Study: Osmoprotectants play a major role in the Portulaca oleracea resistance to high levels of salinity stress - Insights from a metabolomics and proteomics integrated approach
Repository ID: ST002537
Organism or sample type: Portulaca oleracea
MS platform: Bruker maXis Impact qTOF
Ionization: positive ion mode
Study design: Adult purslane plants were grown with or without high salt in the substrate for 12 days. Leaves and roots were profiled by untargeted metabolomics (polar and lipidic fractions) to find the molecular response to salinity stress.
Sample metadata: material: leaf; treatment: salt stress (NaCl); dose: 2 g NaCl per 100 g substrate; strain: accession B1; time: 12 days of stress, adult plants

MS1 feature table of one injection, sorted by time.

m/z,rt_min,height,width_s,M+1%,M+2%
306.895,11.54,1.0e3,37,-,-
353.267,11.55,9.4e2,18,-,-
868.122,11.55,8.3e2,16,-,-
529.496,11.56,1.6e3,17,-,-
925.664,11.57,8.2e2,9,-,-
706.651,11.58,1.4e3,35,-,-
433.332,11.58,8.4e2,30,-,-
787.581,11.59,1.1e3,8,-,-
482.406,11.59,9.4e2,18,-,-
780.629,11.60,1.6e3,15,-,-
839.103,11.60,1.0e3,2,-,-
410.387,11.60,9.4e2,7,-,-
855.622,11.60,8.3e2,17,-,-
545.469,11.61,1.5e3,15,57,-
836.273,11.61,1.1e3,4,-,-
778.232,11.61,9.3e2,19,-,-
438.379,11.61,1.1e3,20,-,-
897.141,11.61,8.7e2,15,-,-
453.784,11.62,9.3e2,3,-,-
955.181,11.63,1.2e3,4,-,-
752.038,11.63,8.1e2,10,-,-
530.500,11.64,1.1e3,4,-,-
1016.811,11.65,1.1e3,23,-,-
664.465,11.65,1.1e3,24,-,-
523.865,11.65,1.1e3,35,-,-
509.850,11.66,1.1e3,14,-,-
781.633,11.66,1.1e3,22,-,-
297.243,11.66,1.0e3,6,-,-
693.638,11.66,8.6e2,8,-,-
983.705,11.66,9.0e2,16,79,-
675.584,11.67,1.3e3,15,-,-
367.113,11.67,9.0e2,13,-,-
1012.726,11.68,8.7e2,3,-,-
371.229,11.69,9.7e2,3,-,-
838.600,11.69,9.7e2,13,-,-
1032.786,11.69,8.3e2,12,-,-
471.796,11.70,2.0e3,2,-,-
453.785,11.70,1.8e3,2,-,-
1010.853,11.70,1.6e3,25,-,-
297.879,11.70,1.6e3,4,-,-
1015.808,11.70,1.3e3,12,-,-
468.390,11.70,1.1e3,20,-,-
681.160,11.70,9.3e2,5,-,-
809.578,11.70,9.0e2,23,-,-
707.653,11.70,8.0e2,13,-,-
505.854,11.71,1.2e3,78,-,-
739.538,11.71,1.0e3,21,-,-
923.012,11.71,9.2e2,35,-,-
336.928,11.71,8.8e2,5,-,-
758.885,11.71,9.4e2,29,-,-
299.258,11.72,8.0e2,4,-,-
300.896,11.73,1.2e3,43,-,-
1031.783,11.73,1.0e3,27,-,-
816.928,11.73,9.4e2,22,-,-
1011.857,11.76,2.0e3,18,-,-
654.655,11.76,1.3e3,9,-,-
758.220,11.77,1.1e3,5,-,-
676.589,11.77,1.0e3,5,-,-
473.829,11.77,9.0e2,18,-,-
475.449,11.78,1.6e3,16,-,-
659.608,11.78,1.1e3,16,-,-
393.447,11.80,1.4e3,11,-,-
461.363,11.80,8.3e2,4,-,-
491.423,11.80,8.1e2,4,-,-
453.467,11.81,1.3e3,15,-,-
751.536,11.81,9.0e2,12,-,-
623.031,11.81,8.3e2,10,-,-
486.307,11.83,8.8e2,23,-,-
345.134,11.84,1.2e3,11,-,-
797.247,11.84,1.1e3,7,-,-
925.664,11.84,8.8e2,15,-,-
787.580,11.85,8.9e2,4,-,-
778.233,11.85,8.2e2,19,-,-
431.243,11.86,1.0e3,4,-,-
797.581,11.86,1.0e3,12,-,-
810.077,11.89,1.1e3,10,-,-
739.537,11.89,1.0e3,22,-,-
297.243,11.89,8.6e2,5,-,-
378.901,11.90,8.5e2,3,-,-
300.897,11.91,8.5e2,4,-,-
308.193,11.92,9.2e2,25,-,-
438.380,11.93,1.0e3,16,-,-
526.432,11.93,9.5e2,7,-,-
700.843,11.94,9.0e2,13,-,-
876.358,11.94,8.5e2,3,-,-
874.974,11.95,1.4e3,9,-,-
871.347,11.96,1.9e3,7,-,-
424.896,11.96,9.7e2,44,-,-
911.534,11.97,2.1e3,21,-,-
836.275,11.97,1.0e3,10,-,-
872.376,11.98,2.3e3,7,-,-
894.318,11.99,9.0e2,7,-,-
300.895,11.99,8.7e2,8,-,-
887.568,11.99,8.1e2,8,-,-
299.259,11.99,8.1e2,7,-,-
871.416,12.00,2.0e3,7,-,-
873.271,12.00,1.7e3,17,-,-
875.303,12.00,1.3e3,13,-,-
871.373,12.00,2.1e3,4,-,-
876.588,12.00,1.8e3,19,-,-
306.895,12.00,8.7e2,4,-,-
896.566,12.00,8.2e2,14,-,-
871.277,12.01,1.5e3,7,-,-
897.143,12.01,8.9e2,17,-,-
873.175,12.02,1.5e3,3,-,-
878.110,12.02,8.7e2,3,-,-
875.952,12.03,1.2e3,5,-,-
877.721,12.03,9.9e2,6,-,-
871.333,12.04,2.1e3,4,-,-
482.405,12.04,9.2e2,28,-,-
876.306,12.05,9.5e2,3,-,-
912.535,12.05,9.1e2,15,-,-
869.556,12.05,8.8e2,20,-,-
378.900,12.05,9.4e2,9,-,-
714.570,12.05,8.0e2,12,-,-
875.722,12.06,1.7e3,9,-,-
915.563,12.06,1.5e3,18,76,-
875.424,12.06,1.3e3,2,-,-
874.276,12.06,1.1e3,10,-,-
872.904,12.07,2.1e3,14,53,-
874.986,12.07,1.5e3,4,-,-
388.255,12.07,1.2e3,72,-,-
885.553,12.08,1.1e3,12,-,-
722.516,12.08,8.1e2,6,-,-
875.304,12.09,1.3e3,13,-,-
873.146,12.09,1.1e3,6,-,-
876.695,12.09,1.0e3,4,-,-
870.852,12.09,9.1e2,4,154,-
489.806,12.10,8.6e2,4,-,-
549.407,12.11,9.8e2,6,-,-
368.426,12.11,9.0e2,3,-,-
593.276,12.12,1.8e3,13,-,-
473.830,12.12,8.8e2,7,-,-
777.895,12.15,1.0e3,10,-,-
495.833,12.16,8.2e2,8,-,-
489.805,12.17,9.1e2,5,-,-
894.650,12.17,9.0e2,3,-,-
664.464,12.17,9.0e2,27,-,-
749.622,12.18,1.6e3,19,-,-
750.626,12.18,1.3e3,15,-,-
297.243,12.18,1.1e3,16,-,-
771.604,12.18,1.1e3,12,-,-
344.229,12.19,9.4e2,26,-,-
758.885,12.20,1.2e3,14,-,-
1042.248,12.20,8.8e2,5,-,-
871.447,12.21,1.0e3,2,-,-
750.626,12.22,1.3e3,15,-,-
324.153,12.22,1.1e3,75,-,-
871.396,12.22,1.0e3,3,-,-
923.012,12.22,9.8e2,55,-,-
371.229,12.22,8.9e2,9,-,-
766.649,12.23,1.1e3,14,-,-
780.559,12.23,8.4e2,26,-,-
468.390,12.24,8.1e2,8,-,-
378.900,12.25,1.0e3,5,-,-
739.875,12.26,1.0e3,6,-,-
719.857,12.27,9.2e2,20,-,-
855.622,12.28,1.1e3,5,-,-
647.516,12.28,1.1e3,15,-,-
778.232,12.29,9.8e2,12,-,-
308.194,12.29,9.3e2,4,-,-
626.588,12.30,1.5e3,12,40,-
868.122,12.30,8.4e2,15,-,-
771.604,12.30,8.3e2,2,-,-
344.228,12.30,1.2e3,74,-,-
661.814,12.32,9.3e2,5,-,-
1071.269,12.32,8.8e2,6,-,-
430.915,12.32,8.2e2,3,-,-
782.645,12.33,2.1e3,14,67,33
433.332,12.34,1.1e3,11,-,-
751.538,12.34,9.0e2,23,-,-
925.663,12.34,8.9e2,20,-,-
720.191,12.35,1.0e3,17,-,-
803.575,12.35,9.6e2,11,-,-
722.517,12.35,8.7e2,4,-,-
926.163,12.36,8.5e2,8,-,-
1042.248,12.37,8.8e2,8,-,-
839.101,12.40,8.5e2,11,-,-
424.897,12.40,1.2e3,64,-,-
368.426,12.40,8.8e2,5,-,-
896.644,12.41,9.5e2,29,-,-
809.578,12.41,8.5e2,40,-,-
1521.972,12.41,8.4e2,22,-,-
739.204,12.42,1.0e3,7,-,-
913.664,12.42,9.9e2,7,-,-
523.864,12.42,9.8e2,24,-,-
367.114,12.42,9.4e2,4,-,-
397.273,12.43,8.1e2,8,-,-
955.185,12.45,8.3e2,18,-,-
797.917,12.45,8.2e2,3,-,-
1071.769,12.45,8.1e2,4,-,-
642.802,12.45,8.0e2,16,-,-
433.332,12.45,9.5e2,3,-,-
489.807,12.46,1.1e3,17,-,-
894.318,12.46,8.2e2,8,-,-
868.121,12.46,8.2e2,11,-,-
758.552,12.47,9.0e2,15,-,-
897.144,12.48,1.1e3,22,-,-
850.616,12.49,1.6e3,16,-,-
300.896,12.50,1.4e3,14,-,-
482.406,12.50,1.1e3,23,-,-
984.206,12.50,8.9e2,6,-,-
836.275,12.51,8.5e2,28,-,-
851.621,12.52,1.1e3,15,-,-
886.616,12.52,1.0e3,15,-,-
890.725,12.53,1.9e3,14,66,-
430.912,12.53,8.4e2,3,-,-
758.554,12.54,8.2e2,8,-,-
911.655,12.55,1.2e3,15,87,79
438.380,12.55,9.4e2,26,-,-
360.324,12.55,8.2e2,7,-,-
700.844,12.56,9.2e2,25,-,-
727.580,12.59,8.1e2,6,-,-
1012.726,12.60,8.1e2,13,100,-
752.039,12.61,1.1e3,5,-,-
353.268,12.61,9.2e2,9,-,-
881.662,12.62,1.4e3,7,-,-
860.736,12.62,8.7e2,15,-,-
926.165,12.62,8.4e2,13,-,-
304.897,12.63,1.4e3,65,-,-
583.465,12.63,1.0e3,30,-,-
865.691,12.64,1.4e3,2,-,-
797.581,12.65,9.1e2,36,-,-
356.909,12.66,1.6e3,7,-,-
866.693,12.66,1.0e3,7,-,-
739.539,12.67,9.2e2,4,-,-
509.849,12.67,8.5e2,16,-,-
882.664,12.67,8.4e2,10,-,-
662.150,12.67,8.3e2,5,-,-
681.494,12.68,9.6e2,25,-,-
471.796,12.70,2.1e3,4,-,-
489.806,12.70,2.0e3,3,-,-
538.446,12.70,1.0e3,20,-,-
511.474,12.70,9.1e2,5,-,-
797.915,12.70,9.0e2,3,-,-
495.834,12.70,1.0e3,5,-,-
378.900,12.70,8.1e2,10,-,-
703.568,12.71,1.1e3,59,-,-
778.233,12.71,1.1e3,18,-,-
661.815,12.71,9.3e2,2,-,-
1013.773,12.72,1.7e3,70,-,-
758.221,12.75,8.4e2,10,-,-
354.285,12.75,8.2e2,12,-,-
663.455,12.76,1.4e3,12,-,-
686.594,12.78,1.5e3,66,-,-
894.652,12.78,8.9e2,3,-,-
722.516,12.80,9.7e2,18,-,-
489.807,12.80,1.2e3,5,-,-
1042.248,12.80,8.6e2,8,-,-
523.865,12.81,1.3e3,42,-,-
777.898,12.81,1.1e3,20,-,-
685.590,12.82,2.1e3,54,-,-
682.643,12.82,1.2e3,10,-,-
324.153,12.82,1.0e3,19,-,-
758.550,12.83,1.3e3,8,-,-
867.623,12.83,1.0e3,65,-,-
299.259,12.83,8.4e2,9,-,-
369.351,12.83,8.3e2,6,-,-
492.838,12.83,8.0e2,3,-,-
359.316,12.84,1.0e3,4,-,-
1521.974,12.84,9.0e2,12,-,-
664.467,12.84,8.8e2,13,-,-
297.242,12.85,1.1e3,14,-,-
751.538,12.85,9.0e2,4,-,-
739.203,12.86,8.4e2,4,-,-
809.579,12.88,1.0e3,51,-,-
384.371,12.89,1.5e3,40,-,-
998.803,12.90,1.3e3,48,-,-
491.839,12.90,1.1e3,76,-,-
549.407,12.90,9.9e2,17,-,-
713.566,12.90,8.6e2,10,-,-
838.600,12.91,1.0e3,52,-,-
353.267,12.91,8.0e2,6,-,-
339.345,12.92,1.2e3,9,-,-
482.406,12.92,8.6e2,16,-,-
388.255,12.93,1.1e3,12,-,-
681.638,12.94,1.5e3,28,-,-
868.121,12.94,1.1e3,23,-,-
720.525,12.94,9.6e2,6,-,-
897.144,12.94,9.2e2,16,-,-
875.304,12.94,8.0e2,4,-,-
803.574,12.95,1.2e3,15,-,-
797.245,12.95,9.1e2,17,-,-
344.228,12.96,1.2e3,74,-,-
814.555,12.96,9.0e2,12,-,-
720.191,12.97,9.8e2,18,-,-
642.467,12.97,8.3e2,5,-,-
306.895,12.98,1.1e3,124,-,-
955.186,12.98,1.0e3,40,-,-
507.514,12.99,1.0e3,15,-,-
804.578,12.99,8.2e2,12,-,-
787.599,13.00,9.6e2,15,-,-
753.643,13.00,8.2e2,4,-,-
775.627,13.01,1.5e3,12,-,-
812.553,13.01,1.2e3,15,-,-
654.333,13.01,9.2e2,10,-,-
751.537,13.01,8.3e2,10,-,-
700.843,13.01,8.1e2,8,-,-
681.494,13.02,9.4e2,11,-,-
1002.746,13.02,9.1e2,6,-,-
813.558,13.03,1.2e3,12,-,-
664.464,13.03,8.8e2,8,-,-
766.624,13.04,9.2e2,11,-,-
367.114,13.04,9.2e2,19,-,-
765.618,13.05,1.1e3,30,-,-
926.164,13.05,9.6e2,24,-,-
966.829,13.05,9.5e2,12,93,-
430.912,13.05,9.0e2,8,-,-
855.287,13.05,8.8e2,5,-,-
923.012,13.06,1.2e3,38,-,-
874.970,13.06,9.0e2,12,-,-
297.242,13.06,8.2e2,11,-,-
954.684,13.07,1.2e3,23,-,-
397.383,13.08,9.1e2,34,-,-
839.102,13.08,8.8e2,16,-,-
468.390,13.08,8.7e2,30,-,-
986.767,13.09,1.3e3,23,-,-
984.206,13.09,9.1e2,8,-,-
509.848,13.10,8.6e2,5,-,-
549.408,13.10,9.6e2,7,-,-
797.914,13.10,9.3e2,16,-,-
471.796,13.11,2.3e3,5,-,-
809.579,13.11,1.0e3,51,-,-
453.785,13.11,1.0e3,8,-,-
486.307,13.11,8.4e2,2,-,-
1012.726,13.11,8.2e2,8,-,-
489.807,13.12,1.5e3,6,-,-
522.598,13.12,8.2e2,8,-,-
719.855,13.15,9.5e2,12,-,-
664.468,13.15,9.3e2,3,-,-
985.763,13.15,1.8e3,15,-,-
406.329,13.15,1.0e3,6,-,-
956.870,13.15,8.0e2,3,-,-
713.565,13.16,1.1e3,22,-,-
473.829,13.16,8.7e2,7,-,-
797.580,13.17,8.6e2,13,-,-
409.381,13.18,1.0e3,13,-,-
700.511,13.18,1.0e3,13,-,-
299.259,13.18,1.0e3,2,-,-
482.405,13.18,9.1e2,7,-,-
838.599,13.19,8.0e2,11,-,-
377.328,13.20,1.0e3,5,-,-
300.930,13.20,9.7e2,6,-,-
1013.227,13.20,8.0e2,7,-,-
623.031,13.20,8.4e2,4,-,-
1001.738,13.21,1.3e3,33,75,-
513.843,13.22,9.4e2,4,-,-
369.351,13.22,8.8e2,12,-,-
896.642,13.23,1.4e3,12,-,-
984.206,13.23,9.7e2,8,-,-
778.566,13.24,8.7e2,17,-,-
549.408,13.25,1.1e3,8,-,-
453.785,13.25,9.5e2,2,-,-
868.122,13.25,8.4e2,12,-,-
982.814,13.26,1.3e3,38,-,-
700.843,13.28,1.2e3,29,-,-
719.855,13.28,8.4e2,5,-,-
1071.269,13.29,8.9e2,2,-,-
1014.777,13.31,1.3e3,74,70,-
956.865,13.31,9.1e2,16,-,-
836.272,13.31,8.5e2,4,-,-
874.968,13.32,1.1e3,12,-,-
913.664,13.32,8.4e2,6,-,-
662.153,13.32,8.1e2,4,-,-
1038.884,13.34,1.3e3,32,73,-
1043.842,13.34,8.6e2,16,-,-
522.597,13.34,8.2e2,4,-,-
482.406,13.34,8.1e2,19,-,-
458.264,13.35,8.2e2,7,-,-
930.848,13.35,9.1e2,35,-,-
299.258,13.35,8.0e2,5,-,-
720.191,13.36,1.0e3,7,-,-
894.318,13.36,1.0e3,3,-,-
739.203,13.36,8.4e2,11,-,-
505.854,13.37,1.1e3,75,-,-
816.927,13.38,1.2e3,20,-,-
409.382,13.38,8.9e2,6,-,-
353.266,13.38,8.0e2,6,-,-
300.896,13.39,1.3e3,13,-,-
839.101,13.39,9.9e2,11,-,-
470.332,13.40,1.2e3,23,-,-
787.579,13.40,1.1e3,12,-,-
719.856,13.40,8.5e2,3,-,-
758.552,13.41,9.6e2,16,-,-
700.608,13.41,9.6e2,17,-,-
835.934,13.41,8.4e2,4,-,-
797.580,13.41,8.1e2,11,-,-
994.851,13.42,1.6e3,30,46,-
925.662,13.42,9.3e2,23,-,-
836.609,13.42,9.0e2,9,-,-
397.272,13.42,8.6e2,4,-,-
957.866,13.43,8.3e2,8,-,-
997.800,13.44,1.6e3,27,-,-
780.557,13.45,1.4e3,21,-,-
550.628,13.45,1.3e3,13,-,-
297.243,13.45,9.4e2,21,-,-
433.333,13.46,1.1e3,4,-,-
955.184,13.46,1.1e3,7,-,-
751.537,13.46,8.4e2,5,-,-
1100.287,13.47,8.1e2,8,-,-
